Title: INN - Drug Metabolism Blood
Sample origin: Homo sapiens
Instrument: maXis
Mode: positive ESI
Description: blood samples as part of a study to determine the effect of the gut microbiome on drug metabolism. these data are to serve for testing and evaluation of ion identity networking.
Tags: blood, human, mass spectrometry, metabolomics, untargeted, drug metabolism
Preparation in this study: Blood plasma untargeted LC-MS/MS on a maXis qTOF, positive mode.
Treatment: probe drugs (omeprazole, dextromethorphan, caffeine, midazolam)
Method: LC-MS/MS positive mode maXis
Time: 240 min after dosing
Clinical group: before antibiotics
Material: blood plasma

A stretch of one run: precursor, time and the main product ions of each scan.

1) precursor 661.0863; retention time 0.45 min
183.958 7
257.080 6
315.082 100
317.087 8
324.999 4
329.963 8
369.016 9
460.093 8
471.043 4
483.053 7
507.071 9
525.280 7
537.066 8
546.060 10
568.840 6
658.080 8
661.078 27

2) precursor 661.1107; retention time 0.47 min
243.938 8
287.048 4
306.974 5
315.082 100
316.084 5
368.992 3
484.143 4
520.048 6
528.027 4
546.058 3
659.063 4

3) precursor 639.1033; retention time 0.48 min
116.071 6
132.067 11
160.062 21
185.059 5
233.042 8
247.088 8
293.099 100
294.105 16
295.092 3
295.121 5
315.080 4
316.085 4
347.022 5
348.029 4
349.023 4

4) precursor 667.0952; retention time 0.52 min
293.058 7
293.105 4
315.084 24
334.936 6
349.052 6
352.995 5
359.043 4
374.990 6
375.020 13
393.982 4
394.961 5
453.975 4
455.997 5
540.016 7
622.028 100
622.329 4
623.038 10
623.891 5
646.058 3
647.089 15
648.083 5
664.107 10
665.093 9
667.099 19

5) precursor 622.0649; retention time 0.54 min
266.989 5
267.939 5
269.041 7
269.935 10
287.049 6
289.942 5
309.950 6
331.046 100
331.954 6
332.051 19
333.051 5
349.059 17
352.939 7
373.967 9
393.968 15
413.973 5
415.972 5
416.968 4
455.986 6
475.999 7
476.997 5
477.994 12
540.009 50
541.003 10
558.013 13

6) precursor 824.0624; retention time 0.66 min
199.057 6
203.052 40
204.057 7
315.083 32
580.993 8
613.467 7
644.011 100
645.021 9
646.016 8
647.017 14
659.206 6
706.040 10
726.039 5
731.995 9
747.470 12
757.978 6
765.934 6
772.926 5
786.943 9
788.958 9

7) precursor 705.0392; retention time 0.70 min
132.988 14
147.817 10
203.059 11
307.918 6
316.089 9
337.061 11
393.947 9
396.992 9
412.966 12
499.985 9
500.970 6
518.486 11
533.023 5
568.914 11
588.122 7
601.945 13
643.930 6
644.009 100
644.325 12
645.009 18
645.548 10
648.523 8
650.198 7
652.688 9
668.067 8
692.923 6
693.018 6
703.023 8

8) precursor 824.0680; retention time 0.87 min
203.054 15
216.927 9
258.171 5
288.878 6
325.083 6
562.167 7
610.888 7
644.007 100
645.006 14
731.925 6
738.754 6
740.790 9
740.881 6

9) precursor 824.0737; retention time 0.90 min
203.053 28
494.946 7
530.940 3
568.950 6
589.941 6
606.898 8
643.853 4
644.011 100
644.089 5
645.016 39
646.012 8
669.803 4
738.837 4
767.768 5
806.848 5

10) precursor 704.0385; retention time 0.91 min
83.022 6
414.867 5
539.917 3
544.950 4
556.821 5
605.890 11
614.091 6
622.033 4
626.000 5
643.857 3
644.007 100
645.005 13

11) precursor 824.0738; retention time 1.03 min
203.056 48
254.221 6
364.864 13
523.986 6
600.012 5
631.897 7
644.020 100
644.977 10
645.016 10
707.822 7
718.268 6
720.707 6
733.890 6
737.729 5
779.836 4
782.984 8

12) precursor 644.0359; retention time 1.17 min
158.968 72
203.050 100
268.932 82
440.793 54
446.986 77
461.811 54
486.026 67
496.134 97
536.743 77
552.796 67
556.901 67

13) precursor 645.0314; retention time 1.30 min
249.063 100
432.035 44
459.009 79
548.585 44
566.034 67
582.001 52
590.914 42
593.846 56
601.053 54
601.178 58

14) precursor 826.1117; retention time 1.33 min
158.036 10
188.075 29
203.055 6
204.055 9
205.101 69
206.110 12
240.927 9
301.004 7
312.004 8
385.039 14
418.983 11
430.527 11
442.818 7
475.995 8
515.871 5
536.035 17
590.783 6
595.347 15
621.980 6
622.028 100
622.092 12
623.046 21
624.032 9
626.907 10
631.932 6
644.012 39
647.999 6
662.998 6
685.784 6
685.884 12
686.939 5
708.637 9
728.343 11

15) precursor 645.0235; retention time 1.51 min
186.049 94
294.864 69
300.924 66
364.920 54
442.910 63
487.794 66
490.932 69
509.834 100
534.815 83
534.944 80

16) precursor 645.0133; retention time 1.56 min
157.048 96
316.096 50
480.740 100
482.784 46
510.492 42
608.872 38
642.811 54

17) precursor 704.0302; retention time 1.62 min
345.005 4
404.926 5
453.077 4
462.865 4
490.775 10
512.778 6
526.358 6
616.788 5
644.010 100
645.016 15
646.019 11
648.340 4
696.804 4

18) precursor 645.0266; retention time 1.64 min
258.902 12
280.833 16
328.858 18
460.660 15
462.810 43
512.806 15
518.820 28
542.817 15
543.399 26
645.019 100

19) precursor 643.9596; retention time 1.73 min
175.034 78
278.926 59
396.838 51
406.797 59
410.880 78
436.980 100
460.959 73
540.915 83
615.843 98
622.803 63

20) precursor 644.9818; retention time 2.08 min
306.879 79
384.951 58
390.769 37
469.022 86
510.892 77
528.956 56
549.984 74
550.934 100
551.930 58
599.976 44

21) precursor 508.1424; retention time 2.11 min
136.082 12
151.099 8
165.014 8
168.102 19
175.039 7
198.061 100
200.052 6
324.934 5
332.104 8
395.991 10
425.965 9
434.826 11
489.994 5
508.150 15

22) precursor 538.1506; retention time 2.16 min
136.071 7
151.083 9
151.101 59
152.098 12
168.102 48
180.043 11
195.028 5
196.028 9
198.058 100
199.065 37
282.854 14
284.969 7
331.212 7
342.098 6
356.994 8
358.875 15
371.053 8
380.839 7
410.991 8
460.822 9
466.093 14
491.237 8
504.888 9

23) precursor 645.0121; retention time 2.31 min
234.979 38
267.214 49
296.934 25
396.867 48
404.911 60
510.769 38
525.928 46
553.820 38
560.908 32
564.895 25
589.144 34
600.060 32
622.021 38
642.846 71
643.237 34
645.017 100

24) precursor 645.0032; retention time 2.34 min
85.046 61
206.896 43
265.115 59
288.927 49
327.176 49
440.857 71
444.216 47
475.719 100
487.938 73
492.907 55
508.774 37
512.101 71
529.216 43
544.236 71
580.942 35
610.881 49
626.075 61

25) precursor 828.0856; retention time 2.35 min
80.948 8
183.072 7
188.081 8
203.058 5
204.054 7
210.066 7
240.137 7
265.143 5
326.183 6
330.977 7
337.159 7
369.139 6
412.934 9
421.975 6
459.265 7
497.254 6
500.232 10
568.228 7
582.960 10
644.008 11
645.029 9
646.014 6
661.703 10
693.261 7
723.850 6
746.079 6
774.119 11
774.856 8
782.822 9
793.963 9
806.251 8
807.810 7
813.346 6
826.402 11
828.084 100

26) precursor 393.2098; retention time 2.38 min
157.003 9
220.877 5
267.052 8
283.078 7
334.891 10
346.906 7
370.004 9
390.282 9
393.212 100

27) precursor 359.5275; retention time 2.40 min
98.060 17
118.992 13
120.082 97
131.087 15
157.102 34
169.922 20
171.084 17
172.069 15
175.121 49
181.949 12
190.101 12
192.117 17
194.130 17
197.102 13
210.132 65
217.142 33
221.133 21
226.917 18
237.133 34
254.168 29
272.164 17
294.968 19
305.161 14
306.172 36
322.190 100
323.191 28
329.962 19
333.160 21
348.385 13
352.913 15
355.185 21

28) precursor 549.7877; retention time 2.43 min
83.059 13
110.051 4
110.071 15
135.002 6
158.092 6
175.125 7
226.157 6
254.156 5
271.030 8
271.180 12
293.010 9
296.150 9
309.050 6
320.889 5
324.150 12
326.995 7
356.876 7
369.017 7
375.164 7
409.438 9
423.897 6
426.894 5
427.160 6
460.262 9
462.852 6
463.762 14
470.269 9
471.058 7
481.013 4
481.259 9
486.905 4
525.448 8
538.888 4
541.293 8
547.137 13
549.788 100

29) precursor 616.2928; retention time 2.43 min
102.048 34
141.069 63
168.006 40
181.116 40
205.927 32
225.939 47
227.926 49
227.993 41
245.939 49
247.936 41
268.881 66
269.941 67
282.834 51
290.934 74
307.957 44
314.993 38
329.191 47
352.023 44
352.880 37
371.115 47
378.715 47
420.361 58
438.103 51
457.942 45
458.705 32
460.264 49
460.809 33
489.892 48
496.009 40
518.972 38
521.238 42
524.996 32
532.000 51
537.954 41
540.014 100
597.007 42

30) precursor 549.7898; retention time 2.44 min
110.071 29
164.922 7
165.077 7
199.079 8
284.109 5
296.154 7
297.119 8
323.991 10
324.152 13
325.148 9
332.895 6
341.185 7
346.394 9
370.962 11
398.934 5
403.159 11
422.881 8
424.910 6
454.220 6
466.228 9
474.269 4
478.880 6
486.933 6
530.320 9
530.904 6
549.788 100

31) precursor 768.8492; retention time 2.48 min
159.081 30
187.074 11
213.126 11
214.080 18
256.096 10
260.075 11
270.071 19
274.105 31
331.118 18
331.217 19
332.138 14
342.094 11
342.167 12
416.201 10
429.140 10
445.253 15
446.147 11
446.271 12
534.218 12
549.736 11
575.207 13
604.238 11
619.907 12
623.295 12
632.791 25
645.332 46
646.338 20
651.957 11
658.293 17
675.823 24
758.436 19
759.856 10
760.881 19
765.878 22
766.872 14
768.847 100

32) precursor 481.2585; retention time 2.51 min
109.891 9
135.005 7
159.092 6
232.935 10
307.150 12
312.966 8
344.995 8
348.971 10
358.683 9
366.982 10
394.973 5
403.160 10
416.869 11
426.222 8
430.840 5
436.801 7
481.262 100

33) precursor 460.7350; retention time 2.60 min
112.085 9
132.993 10
141.116 10
171.075 10
209.145 5
210.137 8
263.112 21
263.142 100
264.142 23
298.151 5
308.893 7
319.982 9
328.888 11
329.671 13
334.412 10
342.813 8
349.199 7
350.166 28
353.031 7
355.194 11
356.103 11
369.191 11
378.679 9
396.238 8
408.929 9
417.973 10
419.228 6
425.242 12
426.936 13
432.217 5
433.985 8
451.741 12

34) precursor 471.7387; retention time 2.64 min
86.096 100
132.103 63
159.095 5
165.077 6
173.125 9
173.142 7
179.097 5
188.917 5
189.005 5
201.108 4
213.102 7
214.785 6
221.074 4
245.184 14
248.118 5
258.921 5
277.852 8
296.144 7
297.154 7
306.124 10
324.155 10
325.145 8
332.138 9
339.163 6
342.013 7
349.159 7
383.196 8
389.908 6
397.186 17
435.180 6
438.460 5
453.188 7

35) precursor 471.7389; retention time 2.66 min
86.097 100
87.097 7
110.071 10
132.102 67
165.063 6
201.120 6
245.191 20
246.193 6
258.285 7
296.157 8
297.134 7
299.085 7
324.143 10
325.149 8
330.082 5
333.190 5
333.324 6
341.142 8
344.891 5
355.175 6
355.892 10
383.691 6
392.187 7
397.186 10
397.688 6
404.938 8
405.264 5
406.194 6
409.069 6
413.120 5
427.863 6
453.103 6
453.182 9
453.333 5

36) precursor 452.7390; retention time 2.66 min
120.079 9
154.101 7
157.117 9
198.144 11
242.120 4
250.051 7
254.162 8
263.035 7
263.084 8
263.138 100
264.149 16
276.018 6
296.941 6
312.673 12
321.670 6
325.000 8
343.315 8
350.175 12
354.088 5
361.184 6
362.027 8
370.706 10
370.989 7
371.691 6
376.167 8
382.953 7
408.230 7
409.166 5
411.138 11
427.410 10
439.086 6
443.729 14
450.260 4
452.741 7

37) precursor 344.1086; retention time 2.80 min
112.100 9
135.104 9
136.073 11
139.078 7
140.073 5
145.065 5
150.968 5
151.103 22
159.031 9
167.098 6
168.109 6
181.053 8
188.934 3
190.137 9
198.061 36
233.083 5
238.145 10
259.055 7
271.105 13
278.095 4
281.080 8
296.097 10
297.130 7
309.713 9
311.141 4
312.921 7
327.985 5
328.077 5
344.110 100

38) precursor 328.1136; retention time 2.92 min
80.948 9
117.089 5
143.097 7
149.071 6
150.098 7
173.018 4
177.004 7
180.039 3
183.095 8
205.862 6
253.127 6
263.888 8
269.134 7
282.073 5
328.111 100

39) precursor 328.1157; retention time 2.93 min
120.082 2
150.096 2
152.862 3
167.037 3
182.956 3
200.995 2
209.037 3
212.039 2
218.949 4
223.106 3
237.091 3
254.106 3
255.109 4
265.083 2
269.054 3
269.126 2
277.841 2
280.112 11
291.120 3
295.142 3
300.008 4
301.100 4
305.963 3
311.818 2
312.079 2
313.092 8
313.212 3
328.111 100

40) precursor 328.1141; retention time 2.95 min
165.028 3
170.062 3
178.961 3
181.020 3
182.063 7
223.975 5
225.084 4
229.077 4
233.153 4
237.891 3
243.253 4
245.067 3
245.891 3
252.108 4
253.221 3
255.120 7
269.136 4
270.133 2
286.903 3
295.133 3
311.077 5
314.089 5
314.936 4
315.097 5
328.114 100
